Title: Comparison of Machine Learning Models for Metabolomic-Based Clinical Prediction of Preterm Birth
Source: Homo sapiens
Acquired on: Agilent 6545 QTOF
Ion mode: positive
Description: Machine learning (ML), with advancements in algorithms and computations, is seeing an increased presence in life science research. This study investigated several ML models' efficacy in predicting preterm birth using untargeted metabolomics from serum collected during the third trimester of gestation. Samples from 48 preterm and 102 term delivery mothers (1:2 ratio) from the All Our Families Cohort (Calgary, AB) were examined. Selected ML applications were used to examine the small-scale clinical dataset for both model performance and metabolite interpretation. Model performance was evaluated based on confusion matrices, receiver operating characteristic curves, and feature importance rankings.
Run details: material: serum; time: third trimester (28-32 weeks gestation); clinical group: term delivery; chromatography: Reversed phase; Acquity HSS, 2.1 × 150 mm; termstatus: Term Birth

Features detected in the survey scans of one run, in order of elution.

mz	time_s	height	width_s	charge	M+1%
382.403	599	3.5e2	10	-	-
410.147	599	3.3e2	2	-	-
253.143	599	3.1e2	2	-	-
328.179	599	9.2e2	3	2	57
370.257	599	9.2e2	4	-	-
489.339	599	8.8e2	8	-	-
165.054	599	5.6e2	3	-	-
488.334	599	4.5e2	10	-	-
269.138	599	4.4e2	3	-	-
186.981	599	4.0e2	8	-	-
237.111	599	3.6e2	2	-	-
363.157	599	3.0e2	3	-	-
305.208	599	4.2e2	10	-	-
140.961	600	4.0e2	8	-	-
629.397	600	6.5e2	13	-	-
540.321	600	4.1e2	4	-	-
400.722	601	2.7e2	2	-	-
539.318	602	1.2e3	6	-	-
490.812	602	9.4e2	11	-	-
487.832	602	7.9e2	12	-	-
674.502	602	2.6e2	5	-	-
246.624	602	1.1e3	4	-	-
629.898	602	4.5e2	11	-	-
269.208	602	3.4e2	5	-	-
224.163	602	2.8e2	3	-	-
498.256	603	3.2e2	3	-	-
327.192	603	6.1e2	6	-	-
607.885	603	5.8e2	15	-	-
437.192	603	3.4e2	7	-	-
255.193	604	4.2e2	3	-	-
491.313	604	3.3e2	9	-	-
279.156	604	2.9e2	2	-	-
429.143	604	6.0e2	5	-	-
92.006	604	4.4e2	17	-	-
604.905	604	3.7e2	12	-	-
607.383	604	8.4e2	12	-	-
468.799	605	1.0e3	11	-	-
154.967	605	3.1e2	5	-	-
186.981	605	3.1e2	4	-	-
465.820	606	8.0e2	10	2	55
204.138	606	2.7e2	2	-	-
467.261	606	7.6e2	7	-	-
295.644	607	6.7e2	6	-	-
269.643	607	3.7e2	2	-	-
603.298	607	7.1e2	5	-	-
296.146	607	7.0e2	5	-	-
524.299	607	4.1e2	4	-	-
534.292	607	3.6e2	3	-	-
518.822	607	3.3e2	2	-	-
586.308	608	1.2e3	5	-	-
580.291	608	1.0e3	6	1	30
298.145	608	5.9e2	6	-	-
576.279	608	5.6e2	4	-	-
597.280	608	4.1e2	5	-	-
595.256	608	3.9e2	5	-	-
991.669	608	3.8e2	3	-	-
526.303	608	4.0e2	2	-	-
618.245	608	3.7e2	3	-	-
469.300	608	3.5e2	3	-	-
275.634	608	3.4e2	4	-	-
309.622	608	3.3e2	4	-	-
540.311	608	2.8e2	2	-	-
598.267	608	2.4e2	2	-	-
568.336	609	1.1e3	4	1	32
585.872	609	7.3e2	12	-	-
275.134	609	3.2e2	3	-	-
445.312	609	3.1e2	4	-	-
267.172	609	1.1e3	3	-	-
98.984	609	5.2e2	6	-	-
312.230	609	3.6e2	2	-	-
582.893	609	4.7e2	12	2	72
586.374	609	2.4e2	5	-	-
292.655	610	5.6e2	6	-	-
444.308	610	3.8e2	12	-	-
212.053	611	3.5e2	3	-	-
121.966	611	3.3e2	7	-	-
400.377	611	4.4e2	6	-	-
869.578	611	3.4e2	8	-	-
284.330	611	3.2e2	3	-	-
141.958	612	3.5e2	14	-	-
585.370	612	9.8e2	13	-	-
635.433	612	1.2e3	10	1	37
443.807	612	6.7e2	14	-	-
101.071	613	3.5e2	2	-	-
563.859	613	7.1e2	13	2	41
314.341	613	3.7e2	12	-	-
319.223	614	9.0e2	7	-	-
522.354	614	9.4e2	5	-	-
446.786	614	8.7e2	12	2	36
560.879	614	6.3e2	11	2	52
343.223	614	8.7e2	4	-	-
544.336	615	4.0e2	3	-	-
280.654	615	4.5e2	4	-	-
523.356	615	2.5e2	2	-	-
107.966	615	3.9e2	8	-	-
563.357	616	1.3e3	12	-	-
92.006	616	4.0e2	21	-	-
201.976	616	2.6e2	2	-	-
421.793	616	5.1e2	12	-	-
345.166	616	4.9e2	4	-	-
382.403	616	2.8e2	2	-	-
100.076	616	2.8e2	2	-	-
287.198	617	6.7e2	4	-	-
538.867	617	6.6e2	13	-	-
680.431	617	3.1e2	7	-	-
284.331	617	2.7e2	3	-	-
102.970	617	4.2e2	35	-	-
90.976	617	2.8e2	4	-	-
204.138	618	6.8e2	4	-	-
243.135	618	4.6e2	9	-	-
154.966	618	3.7e2	5	-	-
70.991	618	3.4e2	3	-	-
539.368	618	5.2e2	9	-	-
101.071	619	3.1e2	3	-	-
825.552	620	4.8e2	12	-	-
481.310	620	3.7e2	3	-	-
592.410	620	2.7e2	2	-	-
78.999	620	6.0e2	23	-	-
347.265	620	5.1e2	4	-	-
502.289	621	4.7e2	4	-	-
259.632	621	3.5e2	4	-	-
112.966	621	3.3e2	5	-	-
591.406	621	9.3e2	8	-	-
178.088	622	1.3e3	4	-	-
198.601	622	4.4e2	2	-	-
399.174	622	8.7e2	3	-	-
393.157	622	4.9e2	3	-	-
438.296	622	4.6e2	4	-	-
658.417	622	4.2e2	14	2	80
416.164	622	2.5e2	1	-	-
347.181	623	4.0e2	2	-	-
639.386	623	3.2e2	1	-	-
249.184	623	6.3e2	5	-	-
520.334	623	4.1e2	12	-	-
354.262	623	3.8e2	3	-	-
311.145	623	3.7e2	6	-	-
107.966	623	3.5e2	8	-	-
333.145	623	3.4e2	2	-	-
140.961	623	3.2e2	8	-	-
414.327	623	2.7e2	3	-	-
240.232	624	3.2e2	3	-	-
548.378	624	9.9e2	4	1	31
569.299	624	4.1e2	3	-	-
782.529	624	3.0e2	6	-	-
285.153	624	1.2e3	3	2	38
513.341	624	4.6e2	4	-	-
121.966	624	4.5e2	12	-	-
402.759	624	4.3e2	13	-	-
575.315	624	3.1e2	2	-	-
633.927	624	3.1e2	6	-	-
636.404	625	6.1e2	14	-	-
365.135	625	8.0e2	4	-	-
489.339	625	3.4e2	3	-	-
263.198	626	1.2e3	6	-	-
781.526	626	7.0e2	9	-	-
402.258	626	1.0e3	12	-	-
519.833	626	9.6e2	11	-	-
445.312	626	7.9e2	4	-	-
401.286	627	1.3e3	4	-	-
516.854	627	7.6e2	12	2	65
104.107	627	3.5e2	4	-	-
289.641	627	4.2e2	5	-	-
312.361	628	5.2e2	23	-	-
757.469	628	3.3e2	2	-	-
508.337	628	3.2e2	5	-	-
636.906	628	4.4e2	12	-	-
498.321	628	3.4e2	10	-	-
524.360	629	3.7e2	3	-	-
713.442	629	4.7e2	3	-	-
101.071	629	3.3e2	11	-	-
311.145	629	2.8e2	3	-	-
249.124	629	5.6e2	3	-	-
298.346	629	3.9e2	25	-	-
476.320	630	7.3e2	3	-	-
459.293	630	6.6e2	4	-	-
299.161	630	6.3e2	4	-	-
611.913	630	3.7e2	11	-	-
397.197	630	3.7e2	3	-	-
614.391	630	8.0e2	12	-	-
669.416	631	6.2e2	4	-	-
224.164	631	2.8e2	12	-	-
494.840	631	8.8e2	12	2	49
311.145	631	2.9e2	3	-	-
283.188	632	3.4e2	3	-	-
625.391	632	7.5e2	3	1	42
614.893	632	5.1e2	14	-	-
141.958	632	3.2e2	2	-	-
547.380	633	5.1e2	9	-	-
620.436	633	2.8e2	2	-	-
380.245	633	2.8e2	3	-	-
738.504	633	3.0e2	6	-	-
90.976	634	2.6e2	3	-	-
581.365	634	9.0e2	4	-	-
737.500	634	8.7e2	10	-	-
201.976	635	3.0e2	8	-	-
397.197	635	5.4e2	5	-	-
537.338	636	1.0e3	3	-	-
141.958	636	3.1e2	4	-	-
589.900	636	4.5e2	14	-	-
476.309	636	3.1e2	7	-	-
592.378	636	1.0e3	13	2	66
493.313	637	9.0e2	3	1	33
475.807	638	8.5e2	12	-	-
449.286	638	7.7e2	4	-	-
361.233	638	3.4e2	3	-	-
405.260	638	5.0e2	3	-	-
317.208	638	3.7e2	4	-	-
472.827	638	6.8e2	11	2	61
236.164	638	5.4e2	3	-	-
590.402	638	3.1e2	6	-	-
415.301	639	3.1e2	8	-	-
102.970	639	3.0e2	8	-	-
161.096	639	3.7e2	3	-	-
421.231	639	8.1e2	3	-	-
299.162	639	4.1e2	3	-	-
199.094	640	1.2e3	4	-	-
262.144	640	1.1e3	3	-	-
464.312	640	3.1e2	6	-	-
568.389	641	3.3e2	5	-	-
571.368	641	3.0e2	5	-	-
224.164	641	2.8e2	3	-	-
283.224	642	6.1e2	4	-	-
567.887	642	5.3e2	12	-	-
201.976	642	3.4e2	8	-	-
694.476	642	3.3e2	5	-	-
570.365	643	1.0e3	13	2	67
101.071	643	4.8e2	53	-	-
693.474	643	7.4e2	10	-	-
128.951	643	2.8e2	4	-	-
371.276	645	7.2e2	11	-	-
453.793	645	7.0e2	11	-	-
327.250	645	6.3e2	12	-	-
313.233	646	2.4e2	3	-	-
100.076	646	2.3e2	3	-	-
453.292	646	1.3e3	12	-	-
397.198	646	5.9e2	6	-	-
450.814	647	6.6e2	13	-	-
568.389	647	3.0e2	4	-	-
414.327	647	2.6e2	3	-	-
298.346	647	3.2e2	3	-	-
567.348	648	4.1e2	4	-	-
367.187	648	1.1e3	5	1	26
335.124	648	1.1e3	4	-	-
546.376	648	3.3e2	9	-	-
548.854	649	7.0e2	13	-	-
250.178	649	3.2e2	8	-	-
665.425	650	4.3e2	10	-	-
548.352	650	1.2e3	13	-	-
545.874	651	6.0e2	11	-	-
102.970	651	3.4e2	6	-	-
643.913	652	3.4e2	9	-	-
145.955	652	2.9e2	3	-	-
92.006	653	4.2e2	29	-	-
371.275	653	3.1e2	7	-	-
649.448	653	4.8e2	11	-	-
224.164	653	3.0e2	7	-	-
431.279	654	1.0e3	10	2	42
640.935	654	2.4e2	4	-	-
140.961	654	3.7e2	16	-	-
250.178	654	3.5e2	6	-	-
314.305	654	3.4e2	3	-	-
643.412	655	4.3e2	14	-	-
339.157	655	4.2e2	3	-	-
495.293	655	2.8e2	2	-	-
465.245	655	4.1e2	3	-	-
428.801	655	3.8e2	9	-	-
311.145	655	3.8e2	9	-	-
70.991	655	3.7e2	6	-	-
349.177	655	3.5e2	3	-	-
140.068	655	3.2e2	16	-	-
133.930	655	2.8e2	8	-	-
414.326	655	2.3e2	3	-	-
327.250	656	3.8e2	7	-	-
839.567	656	2.9e2	7	-	-
527.343	656	3.0e2	5	-	-
102.970	656	3.6e2	6	-	-
180.138	656	2.9e2	5	-	-
526.339	657	1.1e3	12	2	63
523.861	657	6.7e2	12	-	-
411.092	658	4.8e2	3	-	-
432.277	658	2.4e2	4	-	-
621.901	658	3.4e2	8	-	-
324.216	658	1.1e3	5	-	-
200.084	658	5.7e2	4	-	-
524.363	658	4.2e2	9	-	-
317.115	658	3.6e2	3	-	-
101.949	659	3.9e2	19	-	-
618.921	659	3.1e2	5	-	-
621.399	660	5.4e2	15	-	-
546.486	660	2.8e2	3	-	-
254.247	660	3.9e2	5	-	-
354.262	660	5.2e2	4	-	-
409.265	660	4.9e2	13	-	-
100.076	661	2.9e2	2	-	-
253.143	661	3.3e2	3	-	-
80.940	661	3.1e2	3	-	-
501.848	661	5.5e2	12	-	-
795.541	662	3.5e2	8	-	-
130.159	662	3.1e2	11	-	-
247.167	662	2.7e2	3	-	-
224.164	664	3.5e2	7	-	-
504.326	664	1.2e3	12	2	51
180.138	664	2.4e2	3	-	-
351.182	665	3.2e2	4	-	-
327.228	665	1.2e3	4	-	-
269.207	665	2.6e2	3	-	-
596.908	666	3.3e2	7	-	-
599.386	666	6.5e2	12	-	-
340.393	666	6.3e2	21	-	-
502.351	666	2.9e2	5	-	-
327.249	667	4.7e2	12	-	-
599.888	667	4.1e2	13	-	-
90.976	667	3.0e2	3	-	-
140.068	667	2.7e2	2	-	-
92.006	669	3.3e2	9	-	-
145.985	670	2.9e2	4	-	-
250.178	670	2.9e2	8	-	-
319.223	670	2.4e2	2	-	-
482.814	670	5.0e2	12	-	-
75.945	671	2.9e2	2	-	-
201.976	671	4.1e2	67	-	-
482.314	671	1.1e3	9	-	-
254.247	672	2.7e2	2	-	-
751.515	673	3.2e2	6	-	-
80.940	673	3.2e2	4	-	-
479.835	673	4.5e2	10	-	-
577.874	673	4.3e2	11	-	-
92.503	673	3.7e2	2	-	-
380.190	674	3.9e2	3	-	-
366.206	674	4.2e2	2	-	-
574.895	675	3.6e2	9	-	-
247.167	675	2.7e2	3	-	-
577.373	675	6.4e2	14	-	-
595.380	675	3.2e2	4	-	-
130.160	675	2.8e2	2	-	-
311.145	676	3.2e2	10	-	-
140.068	676	2.6e2	8	-	-
133.930	677	3.8e2	6	-	-
250.178	677	2.6e2	5	-	-
391.187	677	1.2e3	4	1	24
123.964	677	3.1e2	4	-	-
507.327	678	4.9e2	8	-	-
307.187	678	3.0e2	3	-	-
223.988	678	2.8e2	1	-	-
385.169	678	4.1e2	3	-	-
551.354	678	4.0e2	5	-	-
130.159	678	2.8e2	3	-	-
555.360	679	6.5e2	12	-	-
463.301	679	5.1e2	8	-	-
180.138	679	3.1e2	3	-	-
439.188	679	5.3e2	4	-	-
419.276	679	4.4e2	7	-	-
211.112	679	4.2e2	2	-	-
552.882	680	3.1e2	8	-	-
375.249	680	5.2e2	7	-	-
460.300	681	7.9e2	10	-	-
384.253	681	3.4e2	2	-	-
223.987	681	2.9e2	4	-	-
457.822	682	3.6e2	2	-	-
89.507	682	4.5e2	3	-	-
555.862	683	4.0e2	10	-	-
467.307	683	3.8e2	6	-	-
80.940	683	3.3e2	10	-	-
392.190	683	3.2e2	4	-	-
250.178	683	3.1e2	2	-	-
650.419	683	3.2e2	7	-	-
92.006	685	3.1e2	5	-	-
226.951	685	3.0e2	8	-	-
384.253	685	2.8e2	3	-	-
533.347	687	5.2e2	14	-	-
327.228	687	7.3e2	4	-	-
479.260	688	6.1e2	4	-	-
89.008	688	3.7e2	4	-	-
723.426	688	5.2e2	3	-	-
145.955	688	3.6e2	22	-	-
145.985	688	3.4e2	18	-	-
142.976	688	3.3e2	7	-	-
250.178	689	3.2e2	5	-	-
321.238	689	4.3e2	3	-	-
92.006	690	3.2e2	2	-	-
325.213	690	2.9e2	5	-	-
133.930	691	3.8e2	10	-	-
628.407	691	3.3e2	4	-	-
438.287	691	3.0e2	7	-	-
530.869	692	3.7e2	5	-	-
533.848	692	2.8e2	8	-	-
247.167	692	3.2e2	9	-	-
70.991	692	3.0e2	3	-	-
92.503	693	4.2e2	21	-	-
139.987	693	3.2e2	10	-	-
162.906	693	2.6e2	3	-	-
107.966	694	4.8e2	79	-	-
123.964	694	3.4e2	6	-	-
250.177	694	2.7e2	1	-	-
369.427	695	1.1e3	22	-	-
119.126	696	2.8e2	3	-	-
100.076	696	2.7e2	3	-	-
92.006	697	2.9e2	2	-	-
133.930	698	2.8e2	3	-	-
508.857	698	2.7e2	2	-	-
